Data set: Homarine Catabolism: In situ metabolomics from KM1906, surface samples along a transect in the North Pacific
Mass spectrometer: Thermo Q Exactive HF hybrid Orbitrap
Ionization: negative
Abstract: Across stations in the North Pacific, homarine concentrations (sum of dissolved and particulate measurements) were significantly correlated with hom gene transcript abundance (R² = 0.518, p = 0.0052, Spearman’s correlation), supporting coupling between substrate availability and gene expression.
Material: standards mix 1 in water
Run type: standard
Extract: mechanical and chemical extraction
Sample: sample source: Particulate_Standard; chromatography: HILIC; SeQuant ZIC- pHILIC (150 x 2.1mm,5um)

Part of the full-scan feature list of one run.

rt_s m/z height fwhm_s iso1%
105 196.903 6.8e4 11 -
106 242.176 2.1e5 68 -
107 82.040 3.2e5 8 -
108 239.140 1.5e5 49 -
108 238.127 8.4e4 17 -
109 350.861 1.1e5 8 -
109 96.008 7.6e4 25 -
109 114.019 5.3e4 6 -
110 145.086 1.2e5 8 -
110 292.192 9.6e4 21 -
110 276.932 8.4e4 5 -
111 201.113 1.0e5 130 -
111 474.286 7.7e4 7 -
112 134.960 9.3e4 24 -
112 135.035 7.8e4 35 -
113 215.010 2.0e5 159 -
113 191.038 1.7e5 6 -
114 115.003 1.0e5 11 -
114 288.909 9.1e4 25 -
114 141.091 7.5e4 8 -
115 227.083 1.6e5 13 -
115 221.154 9.7e4 23 -
115 63.961 8.2e4 16 -
116 74.993 2.2e5 17 -
116 157.011 1.4e5 22 -
116 151.039 6.8e4 8 -
117 61.001 2.3e5 20 -
117 313.931 2.1e5 51 -
117 61.115 1.4e5 37 -
117 199.007 1.3e5 33 -
117 134.972 1.0e5 10 -
117 99.044 5.9e4 10 -
118 238.128 1.1e5 5 -
118 156.943 9.0e4 23 -
120 94.931 1.6e5 15 -
120 95.028 1.1e5 14 -
120 188.093 7.6e4 19 -
120 87.008 6.8e4 30 -
120 112.998 8.2e4 15 -
120 80.011 7.1e4 15 -
121 138.019 1.2e5 17 -
121 158.126 7.6e4 5 -
122 154.087 2.3e5 53 -
123 269.249 7.3e4 15 -
123 131.070 7.2e4 7 -
124 194.939 1.5e5 31 -
124 339.905 7.6e4 9 -
124 227.058 7.0e4 7 -
124 107.049 6.4e4 6 -
124 233.924 5.9e4 9 -
125 71.013 1.6e5 9 -
125 157.086 1.1e5 28 -
125 148.011 8.4e4 5 -
125 111.936 7.2e4 7 -
125 350.861 6.8e4 11 -
126 132.056 2.9e5 6 -
126 159.029 2.1e5 6 -
126 82.040 1.9e5 5 -
126 116.933 1.2e5 29 -
126 212.018 1.1e5 13 -
126 265.158 8.6e4 15 -
126 219.175 8.3e4 14 -
126 283.638 7.3e4 15 -
126 94.029 5.7e4 10 -
127 173.081 2.3e5 6 -
129 146.027 6.4e4 8 -
130 134.972 8.3e4 8 -
132 149.000 1.9e5 4 -
133 316.152 2.7e5 6 -
133 74.990 2.0e5 4 -
133 212.240 1.4e5 12 -
133 227.080 1.2e5 20 -
133 92.021 1.1e5 7 -
134 63.961 6.5e4 6 -
134 114.019 4.7e4 14 -
135 185.056 3.1e5 4 -
135 91.029 1.6e5 8 -
135 227.082 1.5e5 24 -
135 98.024 1.3e5 11 -
135 159.102 1.3e5 7 -
135 129.055 1.2e5 14 -
135 143.071 1.1e5 11 -
135 146.024 9.1e4 5 -
135 164.035 7.6e4 17 -
135 112.039 1.3e5 3 -
135 151.039 1.2e5 12 -
135 117.055 1.1e5 10 -
135 140.965 6.7e4 16 -
137 100.076 1.9e5 7 -
137 396.009 1.7e5 8 -
137 362.022 1.2e5 4 -
137 224.039 6.7e4 8 -
137 170.996 1.2e5 14 -
138 90.970 1.8e5 13 -
139 83.024 3.1e5 13 -
139 196.903 8.5e4 62 -
139 123.055 8.3e4 16 -
140 155.946 1.1e5 42 -
140 288.909 8.5e4 27 -
140 87.008 6.7e4 7 -
